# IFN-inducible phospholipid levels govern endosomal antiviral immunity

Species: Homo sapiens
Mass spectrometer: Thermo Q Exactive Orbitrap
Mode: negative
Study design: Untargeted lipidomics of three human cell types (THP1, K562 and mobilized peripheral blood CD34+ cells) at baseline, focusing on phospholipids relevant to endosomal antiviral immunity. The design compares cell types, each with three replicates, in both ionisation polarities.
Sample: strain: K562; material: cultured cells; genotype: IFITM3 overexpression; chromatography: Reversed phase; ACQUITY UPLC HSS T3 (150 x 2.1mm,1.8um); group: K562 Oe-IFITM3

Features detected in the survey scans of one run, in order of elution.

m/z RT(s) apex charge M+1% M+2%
325.152 895 7.4e3 - - -
524.335 895 6.5e3 - - -
208.951 896 7.0e3 - - -
380.161 897 2.3e4 - - -
881.612 897 1.1e4 - - -
752.563 897 9.6e3 - - -
422.082 897 8.6e3 - - -
186.960 897 7.4e3 - - -
215.166 897 7.0e3 - - -
269.177 897 6.6e3 - - -
650.587 899 2.5e4 - - -
566.553 899 2.1e4 - - -
507.381 899 1.7e4 - - -
802.604 899 1.2e4 - - -
431.198 899 7.5e3 - - -
772.457 899 6.4e3 - - -
840.536 899 6.0e3 - - -
394.177 900 2.7e4 - - -
879.611 900 2.3e4 - - -
543.165 900 1.2e4 - - -
607.367 900 9.3e3 - - -
419.241 900 8.6e3 - - -
239.166 900 8.4e3 - - -
381.376 900 6.7e3 - - -
937.635 901 1.5e4 - - -
521.330 901 9.3e3 - - -
197.021 901 8.6e3 - - -
454.107 901 7.4e3 - - -
425.111 901 7.0e3 - - -
788.585 903 1.2e4 - - -
385.142 903 8.6e3 - - -
515.392 904 9.8e3 - - -
219.978 904 8.7e3 - - -
765.582 904 8.3e3 - - -
311.224 904 7.5e3 - - -
829.536 904 7.0e3 - - -
756.468 905 7.8e3 - - -
988.798 905 7.7e3 - - -
832.664 905 7.3e3 - - -
699.443 905 6.1e3 - - -
762.478 907 9.8e3 - - -
717.574 907 9.0e3 - - -
305.084 907 7.7e3 - - -
855.565 907 7.2e3 - - -
645.535 907 7.1e3 - - -
651.343 907 7.0e3 - - -
1011.652 907 6.2e3 - - -
475.177 908 2.8e4 - - -
934.733 908 1.9e4 - - -
489.193 908 1.8e4 - - -
409.148 908 1.5e4 - - -
350.197 908 9.6e3 - - -
820.593 908 8.8e3 - - -
366.145 908 7.3e3 - - -
491.322 908 7.3e3 - - -
821.646 909 2.0e4 - - -
196.994 909 1.2e4 - - -
557.180 909 1.1e4 - - -
559.311 909 9.7e3 - - -
770.575 909 9.4e3 - - -
375.987 909 8.0e3 - - -
656.397 909 6.9e3 - - -
257.070 909 6.7e3 - - -
474.174 909 6.4e3 - - -
777.596 910 2.4e4 - - -
409.407 910 1.6e4 - - -
812.547 910 1.1e4 - - -
419.241 910 1.0e4 - - -
469.268 910 8.8e3 - - -
451.312 910 8.6e3 - - -
759.502 910 7.9e3 - - -
567.393 910 7.8e3 - - -
697.388 910 7.8e3 - - -
837.563 910 7.7e3 - - -
371.157 910 7.7e3 - - -
178.988 910 6.4e3 - - -
702.548 910 5.9e3 - - -
206.007 912 2.2e4 - - -
826.562 912 1.1e4 - - -
867.596 912 9.3e3 - - -
563.402 912 9.0e3 - - -
295.229 912 8.9e3 - - -
587.511 912 8.9e3 - - -
203.033 913 1.9e4 - - -
922.717 913 8.0e3 - - -
211.063 914 1.2e4 - - -
935.733 914 1.2e4 - - -
987.795 914 1.0e4 - - -
877.558 914 9.9e3 - - -
804.616 914 9.6e3 - - -
1165.994 914 8.6e3 - - -
615.542 914 8.4e3 - - -
791.606 914 8.3e3 - - -
189.017 916 2.9e4 - - -
919.607 916 2.4e4 1 82 -
846.626 916 2.1e4 1 60 -
185.911 916 1.1e4 - - -
455.252 916 1.1e4 - - -
316.986 916 6.9e3 - - -
859.695 916 6.2e3 - - -
